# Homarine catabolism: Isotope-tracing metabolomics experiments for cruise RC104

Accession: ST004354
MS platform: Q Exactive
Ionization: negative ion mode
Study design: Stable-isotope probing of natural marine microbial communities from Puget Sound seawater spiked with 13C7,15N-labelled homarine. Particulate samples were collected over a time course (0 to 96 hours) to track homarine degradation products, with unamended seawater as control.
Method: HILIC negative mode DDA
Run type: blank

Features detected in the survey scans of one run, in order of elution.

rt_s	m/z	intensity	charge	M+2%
679	169.8326	1.6e5	-	-
679	134.8649	1.5e5	-	-
680	197.8072	9.0e5	1	48
680	209.9484	8.7e5	1	12
680	195.8101	6.5e5	-	-
680	74.9925	2.5e5	-	-
680	136.8620	1.1e5	-	-
687	115.0024	3.0e5	1	-
690	172.9570	2.3e5	-	-
690	95.9788	1.8e5	1	-
690	96.9760	1.3e5	-	-
691	94.9793	3.8e6	-	-
691	76.9687	2.5e5	-	-
692	61.0007	1.2e5	-	-
696	128.0313	3.4e5	1	5
703	214.0810	1.6e5	-	-
706	165.0183	3.2e5	-	-
706	121.0282	1.4e5	-	-
708	214.0808	1.2e5	-	-
710	107.0350	2.7e5	-	-
715	61.9953	1.4e6	-	-
719	100.9843	1.3e5	-	-
721	214.0802	1.8e5	-	-
723	61.9870	2.8e6	-	-
723	61.0005	1.6e5	-	-
731	61.0007	1.2e5	-	-
737	214.0807	1.6e5	-	-
737	146.9648	1.2e5	-	-
738	104.0340	1.7e5	-	-
745	214.0810	1.5e5	-	-
750	61.0007	1.2e5	-	-
758	132.0555	1.5e5	-	-
758	91.0288	1.4e5	-	-
758	81.0445	1.3e5	-	-
767	74.9925	4.3e5	-	-
772	140.9644	1.6e5	-	-
772	61.0007	1.1e5	-	-
775	117.0181	1.4e5	-	-
776	214.0808	1.4e5	-	-
778	74.9925	3.8e5	-	-
792	147.0288	1.2e5	-	-
800	61.9870	1.4e6	-	-
803	132.9831	1.1e5	-	-
804	175.0239	1.8e5	1	-
808	61.9870	1.4e6	-	-
811	214.0805	1.5e5	-	-
813	90.9700	1.5e6	-	-
813	61.9870	1.5e6	-	-
813	133.0130	2.7e5	1	-
815	165.0183	3.5e5	1	-
818	107.0350	2.4e5	-	-
820	222.9142	1.4e5	-	-
820	61.0005	1.3e5	-	-
822	106.0397	9.7e5	1	-
827	61.9870	1.4e6	-	-
827	103.0023	1.1e5	-	-
838	180.9572	1.3e5	-	-
849	214.0807	1.4e5	-	-
856	148.9608	2.5e5	-	-
856	61.0004	1.1e5	-	-
858	156.9421	3.4e5	-	-
860	214.0809	1.3e5	1	-
869	61.9870	1.9e6	-	-
871	205.1592	1.1e5	-	-
872	98.9652	1.6e5	-	-
874	96.9757	6.6e5	-	-
874	96.9407	4.4e5	-	-
876	61.9960	6.5e5	-	-
876	61.0006	4.2e5	-	-
876	61.0167	1.8e5	-	-
876	96.9408	1.3e6	-	-
876	96.7119	3.0e5	-	-
876	97.0092	2.3e5	-	-
877	106.0398	3.8e6	-	-
877	109.0394	8.3e5	-	-
877	98.9652	3.2e5	-	-
877	214.0813	2.7e5	-	-
877	213.0742	2.6e5	-	-
877	157.0147	1.4e5	-	-
879	216.9089	1.3e6	-	-
879	61.0006	6.8e5	-	-
879	96.9690	5.3e5	-	-
879	96.9083	4.0e5	-	-
879	61.9952	6.7e6	-	-
879	62.9961	4.9e6	-	-
879	79.9560	1.2e6	-	-
879	96.9441	4.8e5	-	-
879	100.9587	2.9e5	-	-
879	97.0468	2.2e5	-	-
880	97.9581	5.8e6	-	-
880	96.7126	1.5e6	-	-
880	97.2058	1.5e6	-	-
880	61.1150	6.3e5	-	-
880	314.8768	3.1e5	-	-
880	194.2254	1.7e5	-	-
880	195.6316	1.5e5	-	-
880	215.0092	1.5e5	-	-
880	81.9519	1.2e5	-	-
880	138.9695	1.1e5	-	-
882	96.9587	7.3e8	1	5
882	194.9267	1.1e8	1	9
882	195.9261	1.7e6	-	-
882	176.9161	1.4e6	-	-
882	292.8948	1.3e6	-	-
882	330.8417	7.6e5	-	-
882	152.9166	6.4e5	-	-
882	198.9184	2.9e5	-	-
882	75.0075	2.5e5	-	-
882	215.0735	2.4e5	-	-
882	294.8905	2.1e5	-	-
882	505.8555	1.9e5	-	-
882	214.0789	1.8e5	-	-
883	216.8963	3.4e5	-	-
883	232.8740	3.4e5	-	-
883	95.9510	2.0e5	-	-
883	61.0359	1.9e5	-	-
883	84.0078	1.8e5	-	-
883	428.8089	1.4e5	-	-
883	123.6794	1.3e5	-	-
883	79.9561	1.3e6	-	-
883	96.9765	1.3e6	-	-
883	314.8642	6.2e5	1	23
883	97.0087	3.1e5	-	-
883	96.8707	1.6e5	-	-
883	412.8314	1.5e5	-	-
884	97.9581	5.2e6	-	-
884	61.9871	2.5e6	-	-
884	435.9198	5.0e5	-	-
884	96.9738	4.8e5	-	-
884	97.0474	3.7e5	-	-
884	178.9119	1.4e5	-	-
885	96.9414	9.9e5	-	-
886	136.9389	4.1e5	-	-
886	96.9478	3.0e5	-	-
887	198.9268	1.7e5	-	-
887	61.9981	1.5e5	-	-
888	106.0398	1.9e6	-	-
888	96.7128	6.9e5	-	-
888	132.0557	3.3e5	-	-
888	176.9967	2.2e5	-	-
888	174.9366	2.0e5	-	-
888	131.0352	1.1e5	-	-
888	148.0506	1.1e5	-	-
889	96.9679	1.5e6	-	-
891	97.9581	3.0e6	-	-
891	96.9732	2.2e5	-	-
892	61.0363	2.3e5	-	-
894	61.9871	2.8e6	-	-
894	96.9777	2.4e5	-	-
895	96.9649	7.2e5	-	-
895	103.9976	7.1e5	-	-
895	61.1150	4.9e5	-	-
896	61.0168	1.8e5	-	-
896	97.0088	1.5e5	-	-
897	118.9408	5.5e5	-	-
900	61.9870	2.6e6	-	-
900	98.9637	1.1e6	-	-
901	107.0350	4.9e5	-	-
901	88.9867	4.8e5	-	-
901	68.0129	1.2e5	-	-
901	65.0132	1.1e5	-	-
903	74.9925	1.6e5	-	-
921	213.0743	2.8e5	-	-
921	214.0798	1.9e5	1	8
921	98.9655	1.9e5	-	-
923	61.0006	1.5e5	-	-
923	212.0545	1.5e5	-	-
927	74.9925	2.6e5	-	-
927	214.0807	1.8e5	-	-
931	120.0555	1.2e5	-	-
945	214.0810	1.4e5	-	-
946	107.0350	4.2e5	-	-
946	83.0237	4.0e5	1	-
946	145.0509	1.6e5	1	-
946	92.0241	1.4e5	-	-
946	122.0347	1.2e5	-	-
947	136.0505	1.1e5	-	-
953	61.9870	1.1e6	-	-
953	94.9917	1.6e5	-	-
953	98.9655	1.3e5	-	-
958	156.0114	1.6e6	-	-
960	74.9925	2.9e5	-	-
964	83.0237	5.8e5	-	-
964	107.0350	5.7e5	1	-
964	91.0288	3.6e5	1	-
964	132.0555	3.4e5	-	-
964	92.0241	2.1e5	-	-
964	145.0508	1.8e5	-	-
964	136.0505	1.7e5	-	-
964	105.0445	1.6e5	-	-
964	148.0505	1.6e5	1	-
964	122.0347	1.6e5	-	-
964	120.0554	1.4e5	-	-
964	131.0351	1.4e5	-	-
964	65.0132	1.3e5	-	-
964	107.0238	1.2e5	-	-
964	150.0662	1.1e5	-	-
964	121.0507	1.1e5	-	-
964	95.0238	1.1e5	-	-
964	163.0615	1.1e5	-	-
